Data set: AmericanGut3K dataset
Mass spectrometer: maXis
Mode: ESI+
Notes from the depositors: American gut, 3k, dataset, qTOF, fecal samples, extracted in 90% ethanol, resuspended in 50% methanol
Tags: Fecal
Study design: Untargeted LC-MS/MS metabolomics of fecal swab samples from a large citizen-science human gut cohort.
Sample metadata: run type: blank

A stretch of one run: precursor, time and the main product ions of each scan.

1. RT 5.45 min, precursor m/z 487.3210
m/z 85.023[0.07],125.019[0.08],142.941[0.05],155.989[0.05],270.065[0.05],289.118[0.04],302.256[0.08],313.285[0.05],351.083[0.06],355.204[0.06],419.182[0.05],424.182[0.05],439.497[0.04],442.196[0.12],444.481[0.07],483.149[0.05],487.319[1.00]

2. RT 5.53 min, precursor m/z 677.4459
m/z 255.094[0.11],256.035[0.06],265.101[0.08],275.165[0.06],343.151[0.06],347.178[0.05],360.136[0.05],386.271[0.11],400.254[0.09],415.219[0.08],433.760[0.07],484.054[0.07],511.143[0.06],563.141[0.05],569.338[0.07],577.261[0.06],581.442[0.09],619.067[0.06],651.054[0.23],677.442[1.00]

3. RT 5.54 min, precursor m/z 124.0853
m/z 84.040[0.05],97.948[0.10],105.007[0.11],113.962[0.05],114.969[0.05],116.971[0.06],124.088[1.00]

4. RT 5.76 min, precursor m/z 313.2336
m/z 180.183[0.06],187.109[0.07],195.032[0.05],203.072[0.06],213.129[0.06],219.066[0.08],224.122[0.06],233.103[0.07],237.223[0.06],249.846[0.07],267.231[0.06],279.230[0.12],294.212[0.08],297.254[0.06],311.219[0.11],313.234[1.00]

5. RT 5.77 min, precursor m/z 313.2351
m/z 127.041[0.05],137.136[0.04],147.113[0.05],187.122[0.05],208.054[0.07],213.080[0.05],251.184[0.04],313.236[1.00]

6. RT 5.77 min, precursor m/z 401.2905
m/z 77.003[0.08],82.942[0.07],115.959[0.11],151.147[0.06],155.013[0.08],243.934[0.06],267.084[0.07],268.919[0.11],271.948[0.10],285.945[0.08],287.922[0.08],311.003[0.06],320.810[0.06],334.943[0.07],347.992[0.07],353.968[0.06],377.215[0.07],379.005[0.09],382.013[0.10],398.099[0.06],399.268[0.13],401.288[1.00]

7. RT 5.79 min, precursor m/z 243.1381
m/z 85.100[1.00],177.977[0.33],184.007[0.46],200.077[0.39],210.127[0.43]

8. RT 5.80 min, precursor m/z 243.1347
m/z 85.100[0.21],95.085[0.07],123.116[0.06],125.034[0.09],143.002[0.11],218.040[0.07],224.009[0.07],243.134[1.00]

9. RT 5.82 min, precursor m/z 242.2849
m/z 85.100[0.09],99.117[0.05],152.956[0.07],200.042[0.12],207.057[0.05],217.979[0.05],242.287[1.00]

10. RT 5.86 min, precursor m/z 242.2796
m/z 150.973[0.46],217.976[0.58],221.004[1.00],223.203[0.52]

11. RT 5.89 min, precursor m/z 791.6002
m/z 103.065[0.28],117.089[1.00],118.095[0.49],133.085[0.45],162.996[0.39],168.033[0.27],169.039[0.43],261.124[0.34],291.184[0.39],314.995[0.27],392.859[0.28],415.217[0.37],493.081[0.30],616.113[0.24],640.947[0.36],729.906[0.34],741.409[0.27],747.013[0.34],765.022[0.43]

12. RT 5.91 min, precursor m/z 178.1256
m/z 119.044[1.00],120.050[0.68],136.922[0.76]
